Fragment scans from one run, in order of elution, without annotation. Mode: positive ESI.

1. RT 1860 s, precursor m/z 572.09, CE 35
strong (>30%): 419.17 420.13 421.19 445.14 446.20
medium (5-30%): 287.17 395.22 447.20 553.15 554.22 572.12

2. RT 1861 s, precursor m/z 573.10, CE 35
strong (>30%): 271.21 419.14 421.20 445.09 447.20 571.13
medium (5-30%): 272.25 287.18 395.18 420.20 422.18 446.21 448.25 553.19 555.21
weak (<5%): 396.20 554.18

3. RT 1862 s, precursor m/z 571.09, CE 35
strong (>30%): 419.13 445.10
medium (5-30%): 287.11 420.12 446.09 553.13 571.12
weak (<5%): 554.14

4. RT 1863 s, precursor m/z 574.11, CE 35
strong (>30%): 421.19 422.18 447.13 448.08
medium (5-30%): 271.22 395.20 396.17 556.27
weak (<5%): 272.33 423.14 555.24

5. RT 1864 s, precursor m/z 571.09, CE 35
strong (>30%): 419.18 445.14
medium (5-30%): 287.15 420.19 446.17 553.10 571.17
weak (<5%): 393.15 554.21

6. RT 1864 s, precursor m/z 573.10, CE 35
strong (>30%): 395.12 421.16 447.13
medium (5-30%): 271.21 420.35 446.28 555.17
weak (<5%): 422.29

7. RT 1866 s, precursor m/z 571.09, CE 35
strong (>30%): 419.14 445.11
medium (5-30%): 287.13 393.15 420.12 446.10 553.16 554.07 571.13

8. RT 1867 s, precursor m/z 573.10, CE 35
strong (>30%): 421.15 447.11
medium (5-30%): 271.25 395.13 419.16 420.14 445.30 446.17 555.08
weak (<5%): 554.15

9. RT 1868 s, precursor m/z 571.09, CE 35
strong (>30%): 419.12 445.10
medium (5-30%): 287.14 393.08 420.18 446.15 553.15 571.09
weak (<5%): 554.22

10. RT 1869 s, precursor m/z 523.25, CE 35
strong (>30%): 257.17 275.13 505.14
medium (5-30%): 199.19 325.25 343.28 357.18 375.42 395.39 425.07 433.36 441.67 445.54 459.53 461.02 479.13 487.35 504.19 506.26 511.78 513.60 514.46

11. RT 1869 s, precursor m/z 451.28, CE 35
strong (>30%): 433.13

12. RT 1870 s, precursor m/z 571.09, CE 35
strong (>30%): 419.14 445.13
medium (5-30%): 287.11 393.08 420.13 446.13 553.08 571.15
weak (<5%): 554.09

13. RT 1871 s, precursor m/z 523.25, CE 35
strong (>30%): 257.18 504.79 505.54
medium (5-30%): 199.23 213.18 275.37 293.41 305.32 356.75 359.19 391.92 393.22 396.63 432.35 442.25 459.89 461.34 469.31 476.73 487.18 506.50 513.95

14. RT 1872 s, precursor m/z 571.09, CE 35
strong (>30%): 419.13 445.15
medium (5-30%): 287.25 393.11 420.13 421.25 446.09 447.26 553.15 554.10
weak (<5%): 286.55 395.29

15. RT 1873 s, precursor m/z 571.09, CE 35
strong (>30%): 421.16 447.14
medium (5-30%): 271.27 395.12 420.15 422.23 446.15 555.22
weak (<5%): 448.17

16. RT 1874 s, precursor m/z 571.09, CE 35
strong (>30%): 419.13 445.15
medium (5-30%): 287.16 393.24 420.11 421.14 446.12 447.16 553.18 554.19
weak (<5%): 395.24 552.45

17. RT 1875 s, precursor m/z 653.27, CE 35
strong (>30%): 635.16
medium (5-30%): 489.21 497.24 515.22 607.28 621.26 625.20

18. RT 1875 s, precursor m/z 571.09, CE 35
strong (>30%): 421.16 447.04
medium (5-30%): 395.15 420.18 422.15 555.17
weak (<5%): 419.14 448.21

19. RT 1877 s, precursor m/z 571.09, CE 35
strong (>30%): 419.13 445.11
medium (5-30%): 287.15 393.23 420.12 421.18 446.17 447.16 553.20
weak (<5%): 552.59 554.18

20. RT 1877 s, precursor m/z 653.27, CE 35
strong (>30%): 515.11 635.19
medium (5-30%): 489.15 497.30 607.34 621.13 625.25

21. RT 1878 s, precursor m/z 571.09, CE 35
strong (>30%): 421.17 447.14
medium (5-30%): 395.17 420.14 422.20 446.09 448.08 555.18
weak (<5%): 419.08 451.36

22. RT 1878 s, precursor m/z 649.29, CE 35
strong (>30%): 512.25 631.26
medium (5-30%): 486.27 603.25 617.22 621.24
weak (<5%): 494.20

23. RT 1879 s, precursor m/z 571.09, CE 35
strong (>30%): 419.15 445.15
medium (5-30%): 287.19 393.10 420.14 421.17 446.14 447.19 553.10 554.20
weak (<5%): 497.17

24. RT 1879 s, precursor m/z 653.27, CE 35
strong (>30%): 515.18 635.17
medium (5-30%): 489.30 607.28 621.25 625.17
weak (<5%): 497.20

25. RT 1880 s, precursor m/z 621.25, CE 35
strong (>30%): 483.15
medium (5-30%): 333.08 593.26 603.17
weak (<5%): 471.21

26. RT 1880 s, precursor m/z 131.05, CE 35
strong (>30%): 85.01
weak (<5%): 110.04

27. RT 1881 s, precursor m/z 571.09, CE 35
strong (>30%): 419.09 445.14
medium (5-30%): 287.18 393.14 420.21 421.29 446.14 447.22 553.04 554.17

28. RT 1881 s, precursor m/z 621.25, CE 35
strong (>30%): 483.11
medium (5-30%): 333.09 593.35 603.11

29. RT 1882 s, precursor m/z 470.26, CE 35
strong (>30%): 248.92 303.86 327.06 344.94 362.86 452.21
medium (5-30%): 201.04 204.70 231.11 247.58 282.19 303.06 309.25 321.07 322.05 362.03 378.77 396.67 410.39 434.07 438.01 461.28

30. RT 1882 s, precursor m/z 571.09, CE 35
strong (>30%): 419.31 420.17 421.16 445.21 446.17 447.18
medium (5-30%): 287.15 288.19 393.23 394.21 395.17 498.19 553.36 554.17 555.24 571.16
weak (<5%): 418.34 526.27 544.20

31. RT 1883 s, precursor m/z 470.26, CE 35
strong (>30%): 248.92 303.01 303.86 327.03 345.09 362.84 437.13 451.20
medium (5-30%): 231.06 248.02 285.10 321.07 344.46 346.01 362.10 396.69 409.17 433.29 438.18 450.47 452.22 453.24

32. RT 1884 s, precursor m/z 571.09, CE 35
strong (>30%): 419.10 445.12
medium (5-30%): 287.10 393.08 420.15 446.21 553.22 571.13
weak (<5%): 554.05

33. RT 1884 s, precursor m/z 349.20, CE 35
strong (>30%): 259.20 293.08
medium (5-30%): 225.09 331.15
weak (<5%): 243.11

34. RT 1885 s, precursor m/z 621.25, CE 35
strong (>30%): 483.17
medium (5-30%): 333.07 593.19 603.44
weak (<5%): 471.14

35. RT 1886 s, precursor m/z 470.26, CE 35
strong (>30%): 230.93 303.84 326.95 344.99 362.72 452.36
medium (5-30%): 199.21 204.65 248.43 249.16 282.20 303.05 304.79 309.17 320.76 361.67 378.92 396.31 397.10 438.05 451.11 461.29

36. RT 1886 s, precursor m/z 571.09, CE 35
strong (>30%): 419.15 445.12
medium (5-30%): 287.12 393.09 420.14 446.08 553.11 554.16 571.10

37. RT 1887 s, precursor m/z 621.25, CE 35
strong (>30%): 483.22
medium (5-30%): 333.17 482.29 593.21 603.24
weak (<5%): 471.11

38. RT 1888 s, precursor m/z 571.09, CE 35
strong (>30%): 419.09 445.10
medium (5-30%): 287.12 393.10 420.15 446.24 553.22 571.14
weak (<5%): 554.25

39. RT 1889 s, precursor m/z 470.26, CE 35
strong (>30%): 231.08 249.07 303.85 327.07 344.92 362.92 438.24 452.28
medium (5-30%): 199.03 201.08 204.66 248.44 281.93 303.06 309.25 321.06 362.26 380.11 396.90 434.44 451.48 461.09

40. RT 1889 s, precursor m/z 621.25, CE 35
strong (>30%): 483.16
medium (5-30%): 593.20 603.37
weak (<5%): 333.03

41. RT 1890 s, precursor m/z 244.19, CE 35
strong (>30%): 226.14
medium (5-30%): 227.21

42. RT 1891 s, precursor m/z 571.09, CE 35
strong (>30%): 419.14 445.12
medium (5-30%): 287.15 393.17 420.13 446.06 553.15 571.18

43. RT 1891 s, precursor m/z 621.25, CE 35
strong (>30%): 483.20
medium (5-30%): 333.09 482.50 593.22

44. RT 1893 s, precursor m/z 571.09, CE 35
strong (>30%): 419.15 445.13
medium (5-30%): 287.11 393.11 420.15 446.15 553.17 571.06
weak (<5%): 554.14

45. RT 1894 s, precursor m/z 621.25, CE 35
strong (>30%): 483.18
medium (5-30%): 593.19
weak (<5%): 471.15

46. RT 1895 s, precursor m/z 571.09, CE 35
strong (>30%): 419.09 445.11
medium (5-30%): 287.11 393.17 420.23 446.22 553.13 571.10
weak (<5%): 554.10

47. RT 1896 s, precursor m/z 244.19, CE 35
strong (>30%): 227.20

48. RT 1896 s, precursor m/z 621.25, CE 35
strong (>30%): 483.14

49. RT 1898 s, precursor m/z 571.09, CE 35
strong (>30%): 419.13 445.12
medium (5-30%): 287.12 393.11 420.12 446.08 553.08 554.14 571.14

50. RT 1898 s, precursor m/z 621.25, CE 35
strong (>30%): 483.13

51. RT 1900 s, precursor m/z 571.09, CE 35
strong (>30%): 419.15 445.11
medium (5-30%): 287.15 393.16 420.14 446.14 553.15 571.15
weak (<5%): 554.21

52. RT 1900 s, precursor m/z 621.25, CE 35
strong (>30%): 483.15
weak (<5%): 333.16

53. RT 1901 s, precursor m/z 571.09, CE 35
strong (>30%): 419.12 445.16
medium (5-30%): 287.07 393.13 420.15 446.17 553.07 571.19
weak (<5%): 554.10

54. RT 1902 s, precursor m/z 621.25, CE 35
strong (>30%): 483.15
weak (<5%): 333.20

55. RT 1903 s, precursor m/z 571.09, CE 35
strong (>30%): 419.10 445.11
medium (5-30%): 287.10 393.10 420.16 446.16 553.05 571.16
weak (<5%): 543.30 554.22

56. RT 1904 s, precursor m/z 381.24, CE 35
strong (>30%): 173.18 221.18 363.22
medium (5-30%): 145.08 147.18 153.12 157.18 159.15 165.02 170.97 183.08 189.13 195.21 201.20 203.20 207.22 219.18 237.31 267.21 289.30 307.10 345.33

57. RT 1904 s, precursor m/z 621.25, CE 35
strong (>30%): 483.11

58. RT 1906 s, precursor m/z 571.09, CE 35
strong (>30%): 419.17 445.15
medium (5-30%): 287.14 393.21 420.16 446.21 543.19 553.17 571.22
weak (<5%): 554.19

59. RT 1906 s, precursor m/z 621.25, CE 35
strong (>30%): 483.16
weak (<5%): 603.21

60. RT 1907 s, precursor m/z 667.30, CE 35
strong (>30%): 487.37 504.80 635.08 649.34
medium (5-30%): 468.95 486.70 505.45 508.93 525.58 526.43 586.24 605.08 620.24 623.49 626.36 629.34 631.31 643.74 648.64 653.19 658.00 659.89

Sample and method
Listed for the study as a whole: Physcomitrium patens, blank sample
Mass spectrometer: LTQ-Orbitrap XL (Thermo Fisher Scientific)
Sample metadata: treatment: 15N treatment; organism: Physcomitrium patens; strain: Gransden
Title: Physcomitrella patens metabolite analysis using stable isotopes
